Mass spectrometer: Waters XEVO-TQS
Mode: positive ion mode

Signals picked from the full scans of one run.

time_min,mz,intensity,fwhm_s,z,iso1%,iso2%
0.15,195.106,4.4e6,18,-,-,-
0.25,326.060,5.5e6,24,-,-,-
0.25,444.587,4.4e6,22,-,-,-
0.32,371.494,4.7e6,20,-,-,-
0.32,353.976,4.7e6,16,-,-,-
0.38,148.657,5.5e6,58,-,-,-
0.38,368.595,4.5e6,24,-,-,-
0.48,114.244,4.9e6,28,-,-,-
0.52,163.342,5.9e6,38,-,-,-
0.52,306.210,5.0e6,20,-,-,-
0.59,282.138,5.7e6,14,-,-,-
0.59,400.353,5.6e6,32,-,-,-
0.59,370.548,5.3e6,20,-,-,-
0.59,113.803,5.0e6,16,-,-,-
0.59,171.220,4.8e6,12,-,-,-
0.59,250.880,4.7e6,18,-,-,-
0.59,369.036,4.4e6,18,-,-,-
0.62,283.146,6.7e6,82,-,-,-
0.62,283.272,5.1e6,40,-,-,-
0.62,340.806,5.1e6,20,-,-,-
0.65,443.831,5.2e6,20,-,-,-
0.65,250.754,4.9e6,12,-,-,-
0.69,444.083,5.6e6,12,-,-,-
0.72,325.997,5.7e6,22,-,-,-
0.72,250.943,5.3e6,14,-,-,-
0.72,250.817,5.1e6,34,-,-,-
0.75,462.419,6.6e6,12,-,-,-
0.75,282.957,5.0e6,24,-,-,-
0.75,282.705,4.7e6,12,-,-,-
0.75,251.258,4.7e6,20,-,-,-
0.82,354.228,8.7e6,44,-,-,-
0.82,353.913,7.6e6,16,-,-,-
0.82,354.102,7.3e6,10,-,-,-
0.82,354.165,6.7e6,24,-,-,-
0.85,414.972,2.4e7,8,-,-,-
0.85,414.783,2.2e7,8,-,-,-
0.85,414.846,2.1e7,8,2,80,-
0.85,415.287,2.1e7,8,-,-,-
0.85,414.720,2.1e7,10,-,-,-
0.85,415.224,2.1e7,10,-,-,-
0.85,415.035,2.1e7,10,-,-,-
0.85,415.161,1.9e7,10,-,-,-
0.85,414.909,1.9e7,10,-,-,-
0.85,400.290,6.3e6,78,-,-,-
0.89,334.756,6.0e6,30,-,-,-
0.89,149.287,6.0e6,34,-,-,-
0.89,251.195,5.8e6,62,-,-,-
0.89,227.752,5.3e6,34,-,-,-
0.89,114.118,4.7e6,42,-,-,-
0.92,444.146,1.2e7,26,-,-,-
0.92,444.335,1.2e7,26,-,-,-
0.92,444.272,1.2e7,10,-,-,-
0.92,444.461,1.1e7,52,-,-,-
0.92,460.276,6.6e6,56,-,-,-
0.92,267.769,5.8e6,40,-,-,-
0.95,387.877,6.2e6,20,-,-,-
0.95,194.980,4.8e6,18,-,-,-
0.99,278.420,1.4e7,24,-,-,-
0.99,488.819,8.1e6,50,-,-,-
0.99,489.008,7.3e6,20,-,-,-
0.99,489.134,7.0e6,16,-,-,-
0.99,488.945,6.9e6,22,-,-,-
0.99,305.769,6.1e6,30,-,-,-
0.99,171.283,4.8e6,20,-,-,-
1.02,268.526,6.1e6,36,-,-,-
1.02,239.096,5.4e6,26,-,-,-
1.09,251.132,6.2e6,46,-,-,-
1.09,250.691,5.1e6,16,-,-,-
1.15,149.035,7.6e6,94,-,-,-
1.15,429.402,5.6e6,28,-,-,-
1.19,341.058,5.9e6,40,-,-,-
1.22,305.832,5.6e6,36,-,-,-
1.25,283.083,6.0e6,18,-,-,-
1.25,429.969,5.1e6,18,-,-,-
1.25,282.957,4.8e6,12,-,-,-
1.25,353.976,4.4e6,12,-,-,-
1.29,228.319,6.4e6,64,-,-,-
1.29,354.291,5.8e6,20,-,-,-
1.32,400.227,6.4e6,32,-,-,-
1.32,356.307,5.3e6,24,-,-,-
1.32,282.894,5.2e6,24,-,-,-
1.32,334.756,5.2e6,34,-,-,-
1.32,114.055,5.0e6,16,-,-,-
1.35,148.657,6.2e6,14,-,-,-
1.35,325.808,6.2e6,28,-,-,-
1.35,113.929,5.6e6,40,-,-,-
1.35,280.310,5.0e6,16,-,-,-
1.39,251.132,5.7e6,12,-,-,-
1.39,400.416,5.5e6,36,-,-,-
1.39,362.798,5.3e6,28,-,-,-
1.42,251.006,5.8e6,20,-,-,-
1.42,340.869,5.3e6,20,-,-,-
1.45,278.672,2.5e7,100,-,-,-
1.45,278.546,2.0e7,100,-,-,-
1.45,371.431,6.3e6,10,-,-,-
1.45,267.896,6.2e6,92,-,-,-
1.45,267.833,6.1e6,72,-,-,-
1.45,414.342,5.6e6,54,-,-,-
1.45,281.444,5.3e6,24,-,-,-
1.49,278.798,2.6e7,106,-,-,-
